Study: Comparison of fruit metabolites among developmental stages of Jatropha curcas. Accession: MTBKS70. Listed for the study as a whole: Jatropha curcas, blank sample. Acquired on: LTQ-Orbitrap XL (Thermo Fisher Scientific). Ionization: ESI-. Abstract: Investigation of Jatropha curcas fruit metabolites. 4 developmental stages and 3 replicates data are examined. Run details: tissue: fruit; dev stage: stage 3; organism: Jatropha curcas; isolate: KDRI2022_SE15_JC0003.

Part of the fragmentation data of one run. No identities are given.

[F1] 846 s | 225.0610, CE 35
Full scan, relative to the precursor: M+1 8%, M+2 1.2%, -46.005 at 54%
strong (>30%): 179.025

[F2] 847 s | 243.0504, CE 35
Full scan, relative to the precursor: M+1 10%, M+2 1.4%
strong (>30%): 86.962 111.010
weak (<5%): 155.145

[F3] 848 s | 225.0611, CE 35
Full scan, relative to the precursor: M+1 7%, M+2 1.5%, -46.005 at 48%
strong (>30%): 178.971

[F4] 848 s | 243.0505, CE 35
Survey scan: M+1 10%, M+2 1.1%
strong (>30%): 86.978 111.011
medium (5-30%): 155.002

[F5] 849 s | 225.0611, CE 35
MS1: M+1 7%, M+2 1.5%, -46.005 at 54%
strong (>30%): 178.998

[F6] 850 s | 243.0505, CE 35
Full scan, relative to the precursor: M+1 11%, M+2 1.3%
strong (>30%): 86.989 110.977
weak (<5%): 154.961

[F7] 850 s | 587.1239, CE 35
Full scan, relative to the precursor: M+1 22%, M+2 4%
strong (>30%): 343.119

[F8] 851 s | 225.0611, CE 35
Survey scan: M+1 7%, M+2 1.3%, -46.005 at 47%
strong (>30%): 178.982

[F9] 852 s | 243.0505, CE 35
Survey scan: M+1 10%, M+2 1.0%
strong (>30%): 86.996 111.067
weak (<5%): 155.052

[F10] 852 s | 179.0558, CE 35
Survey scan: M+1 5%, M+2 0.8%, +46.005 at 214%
strong (>30%): 88.956 119.019 143.014 161.021
medium (5-30%): 71.085 86.987 101.020 113.042 125.036 131.003 134.980 148.994

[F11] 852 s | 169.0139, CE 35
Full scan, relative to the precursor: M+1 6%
strong (>30%): 125.025

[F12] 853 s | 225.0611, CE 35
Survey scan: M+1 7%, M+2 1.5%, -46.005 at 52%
strong (>30%): 178.953

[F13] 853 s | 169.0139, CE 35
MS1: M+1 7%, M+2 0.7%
strong (>30%): 125.020

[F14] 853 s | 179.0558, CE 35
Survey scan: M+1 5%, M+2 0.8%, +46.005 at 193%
strong (>30%): 89.056 118.933 142.984 160.920
medium (5-30%): 87.063 101.074 106.934 113.097 131.049 135.107 149.087
weak (<5%): 124.985 140.980

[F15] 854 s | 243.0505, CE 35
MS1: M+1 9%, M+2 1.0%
strong (>30%): 86.954 111.025
weak (<5%): 155.045

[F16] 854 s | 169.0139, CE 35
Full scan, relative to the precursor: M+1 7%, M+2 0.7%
strong (>30%): 125.025

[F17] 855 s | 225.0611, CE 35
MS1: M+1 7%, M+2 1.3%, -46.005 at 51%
strong (>30%): 179.009

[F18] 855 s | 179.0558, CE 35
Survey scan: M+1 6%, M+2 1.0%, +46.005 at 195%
strong (>30%): 89.007 118.872 142.951 161.070
medium (5-30%): 101.079 106.122 113.097 130.999 135.061 149.017
weak (<5%): 125.107

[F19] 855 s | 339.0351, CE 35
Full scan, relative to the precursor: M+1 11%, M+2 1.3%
strong (>30%): 169.024

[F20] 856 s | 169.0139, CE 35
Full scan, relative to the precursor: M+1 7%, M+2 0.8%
strong (>30%): 125.035

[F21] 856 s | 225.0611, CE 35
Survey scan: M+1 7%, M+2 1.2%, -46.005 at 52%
strong (>30%): 178.951

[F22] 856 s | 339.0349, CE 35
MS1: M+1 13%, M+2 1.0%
strong (>30%): 168.990

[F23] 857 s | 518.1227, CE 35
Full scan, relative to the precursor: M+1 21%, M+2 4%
strong (>30%): 168.979
weak (<5%): 347.934

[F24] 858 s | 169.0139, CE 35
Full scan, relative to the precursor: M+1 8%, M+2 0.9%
strong (>30%): 125.030

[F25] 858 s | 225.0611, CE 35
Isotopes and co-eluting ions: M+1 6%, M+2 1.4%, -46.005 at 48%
strong (>30%): 178.981

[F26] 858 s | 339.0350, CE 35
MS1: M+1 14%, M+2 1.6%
strong (>30%): 168.992

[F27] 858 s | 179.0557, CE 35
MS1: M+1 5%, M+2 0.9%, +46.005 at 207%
strong (>30%): 88.967 119.011 143.098 160.907
medium (5-30%): 71.074 87.020 101.104 113.102 125.029 130.999 135.035 149.071

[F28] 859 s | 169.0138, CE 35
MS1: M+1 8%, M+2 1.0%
strong (>30%): 125.053

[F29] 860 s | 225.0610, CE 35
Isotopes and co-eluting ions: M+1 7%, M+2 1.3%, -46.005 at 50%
strong (>30%): 178.956

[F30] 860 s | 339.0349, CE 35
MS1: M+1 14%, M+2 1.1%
strong (>30%): 169.002

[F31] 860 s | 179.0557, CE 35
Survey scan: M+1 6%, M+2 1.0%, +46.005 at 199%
strong (>30%): 89.003 119.026 143.093 161.025
medium (5-30%): 86.957 101.025 113.048 130.936 149.025
weak (<5%): 59.040 117.060

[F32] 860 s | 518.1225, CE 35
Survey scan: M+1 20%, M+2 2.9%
strong (>30%): 169.027
medium (5-30%): 348.110

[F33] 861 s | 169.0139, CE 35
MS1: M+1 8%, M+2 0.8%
strong (>30%): 124.991

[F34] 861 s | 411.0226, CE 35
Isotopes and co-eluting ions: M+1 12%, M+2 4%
strong (>30%): 241.002
medium (5-30%): 169.105 331.038
weak (<5%): 367.118

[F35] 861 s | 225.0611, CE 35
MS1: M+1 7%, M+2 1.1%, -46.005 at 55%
strong (>30%): 179.116

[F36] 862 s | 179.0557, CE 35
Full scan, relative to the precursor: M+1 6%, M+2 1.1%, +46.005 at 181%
strong (>30%): 89.034 118.893 142.979 161.025
medium (5-30%): 71.097 87.045 101.136 113.148 130.961 134.952 148.961
weak (<5%): 125.096

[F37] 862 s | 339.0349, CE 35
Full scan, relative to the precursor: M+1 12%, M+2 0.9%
strong (>30%): 169.000

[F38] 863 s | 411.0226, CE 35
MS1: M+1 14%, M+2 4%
strong (>30%): 240.984
medium (5-30%): 169.031 331.085
weak (<5%): 367.045

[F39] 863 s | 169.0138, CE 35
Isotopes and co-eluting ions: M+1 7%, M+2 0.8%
strong (>30%): 125.030

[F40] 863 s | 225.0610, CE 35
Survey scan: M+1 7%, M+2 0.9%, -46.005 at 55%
strong (>30%): 179.032

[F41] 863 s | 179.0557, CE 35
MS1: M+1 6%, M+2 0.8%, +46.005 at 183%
strong (>30%): 88.980 119.035 143.024 160.974
medium (5-30%): 59.054 70.964 87.078 101.082 113.053 125.115 131.045 135.013 148.989
weak (<5%): 117.046

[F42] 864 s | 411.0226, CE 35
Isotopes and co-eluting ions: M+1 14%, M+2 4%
strong (>30%): 241.013 242.085
medium (5-30%): 169.040 170.150 332.053 368.094
weak (<5%): 394.076

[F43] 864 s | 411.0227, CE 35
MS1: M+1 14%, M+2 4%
strong (>30%): 241.025
medium (5-30%): 169.023 331.105
weak (<5%): 367.105

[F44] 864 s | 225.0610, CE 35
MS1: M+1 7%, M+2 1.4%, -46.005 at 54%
strong (>30%): 178.960

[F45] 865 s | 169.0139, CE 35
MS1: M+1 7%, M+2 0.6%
strong (>30%): 125.007

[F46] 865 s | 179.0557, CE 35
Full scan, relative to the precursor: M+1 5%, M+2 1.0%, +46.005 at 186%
strong (>30%): 88.975 118.998 143.135 160.970
medium (5-30%): 86.999 101.094 113.087 124.973 130.903 149.007
weak (<5%): 117.085 135.126

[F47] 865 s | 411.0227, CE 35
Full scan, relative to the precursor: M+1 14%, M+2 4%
strong (>30%): 241.000 242.045
medium (5-30%): 169.072 170.121 332.089 368.030
weak (<5%): 394.053

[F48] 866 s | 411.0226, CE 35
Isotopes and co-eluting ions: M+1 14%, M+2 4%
strong (>30%): 240.991
medium (5-30%): 168.999 331.093

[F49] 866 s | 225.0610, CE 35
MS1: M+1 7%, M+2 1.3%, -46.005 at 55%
strong (>30%): 179.067

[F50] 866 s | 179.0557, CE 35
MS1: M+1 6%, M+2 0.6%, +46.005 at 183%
strong (>30%): 88.950 119.051 143.130 160.886
medium (5-30%): 59.085 87.057 101.061 113.092 130.986 135.075 149.037
weak (<5%): 71.075 125.115

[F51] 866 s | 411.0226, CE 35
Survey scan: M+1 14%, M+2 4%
strong (>30%): 241.007 242.008
medium (5-30%): 169.065 170.123 332.115
weak (<5%): 368.100 394.073

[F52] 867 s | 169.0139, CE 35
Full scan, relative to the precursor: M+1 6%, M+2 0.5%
strong (>30%): 125.035

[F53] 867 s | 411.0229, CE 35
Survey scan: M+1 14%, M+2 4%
strong (>30%): 240.988
medium (5-30%): 169.026 331.061
weak (<5%): 367.077

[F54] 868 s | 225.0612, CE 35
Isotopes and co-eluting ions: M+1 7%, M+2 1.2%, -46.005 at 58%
strong (>30%): 178.927

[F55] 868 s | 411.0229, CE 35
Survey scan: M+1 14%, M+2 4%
strong (>30%): 241.008 242.084
medium (5-30%): 169.018 170.076 332.064 368.026
weak (<5%): 394.108

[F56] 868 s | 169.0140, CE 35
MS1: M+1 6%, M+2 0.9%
strong (>30%): 125.002

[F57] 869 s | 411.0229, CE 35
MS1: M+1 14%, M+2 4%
strong (>30%): 241.032
medium (5-30%): 169.126 331.137

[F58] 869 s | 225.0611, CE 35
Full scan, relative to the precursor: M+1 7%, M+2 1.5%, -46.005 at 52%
strong (>30%): 178.968

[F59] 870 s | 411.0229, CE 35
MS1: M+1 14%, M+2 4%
strong (>30%): 241.060 242.047
medium (5-30%): 169.072 170.116 332.197 368.145
weak (<5%): 394.061

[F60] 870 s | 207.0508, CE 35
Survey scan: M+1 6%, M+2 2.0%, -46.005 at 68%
strong (>30%): 160.963
medium (5-30%): 73.959 173.130
weak (<5%): 162.946

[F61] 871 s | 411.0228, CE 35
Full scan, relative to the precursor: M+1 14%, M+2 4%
strong (>30%): 241.049
medium (5-30%): 169.018 331.085
weak (<5%): 367.054

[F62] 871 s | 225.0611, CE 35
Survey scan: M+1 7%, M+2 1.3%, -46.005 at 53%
strong (>30%): 178.947

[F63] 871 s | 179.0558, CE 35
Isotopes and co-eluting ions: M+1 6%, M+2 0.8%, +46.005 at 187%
strong (>30%): 89.006 119.018 142.976 160.957
medium (5-30%): 87.004 101.051 106.871 113.108 125.063 131.004 135.109 149.177

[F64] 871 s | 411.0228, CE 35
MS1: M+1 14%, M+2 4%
strong (>30%): 241.046 242.011
medium (5-30%): 169.146 170.062 332.067 368.018
weak (<5%): 394.108

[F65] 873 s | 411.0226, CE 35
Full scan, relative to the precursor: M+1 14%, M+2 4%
strong (>30%): 241.031
medium (5-30%): 169.029 331.005

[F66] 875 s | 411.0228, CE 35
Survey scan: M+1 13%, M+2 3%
strong (>30%): 241.005
medium (5-30%): 169.035 331.104
weak (<5%): 366.996

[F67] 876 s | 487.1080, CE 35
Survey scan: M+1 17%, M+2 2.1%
strong (>30%): 331.081 469.059
medium (5-30%): 451.033

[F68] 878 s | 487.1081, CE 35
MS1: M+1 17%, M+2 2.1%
strong (>30%): 331.120 469.053
medium (5-30%): 451.191

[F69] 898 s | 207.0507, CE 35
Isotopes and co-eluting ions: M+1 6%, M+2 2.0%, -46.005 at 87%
strong (>30%): 161.001
medium (5-30%): 74.075 173.105
weak (<5%): 163.074 189.128

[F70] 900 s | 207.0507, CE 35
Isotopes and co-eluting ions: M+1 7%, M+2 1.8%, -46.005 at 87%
strong (>30%): 161.012
medium (5-30%): 74.011 173.142
weak (<5%): 162.973

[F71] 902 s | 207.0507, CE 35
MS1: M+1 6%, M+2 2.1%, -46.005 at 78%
strong (>30%): 161.021
medium (5-30%): 74.096 173.111
weak (<5%): 163.014

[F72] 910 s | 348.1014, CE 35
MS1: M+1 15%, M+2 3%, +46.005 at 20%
strong (>30%): 207.058 304.059

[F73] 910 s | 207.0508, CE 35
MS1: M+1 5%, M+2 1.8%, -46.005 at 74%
strong (>30%): 161.080
medium (5-30%): 74.084 173.092
weak (<5%): 162.984 189.067

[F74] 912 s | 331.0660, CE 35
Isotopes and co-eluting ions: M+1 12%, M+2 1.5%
strong (>30%): 168.984
weak (<5%): 125.094
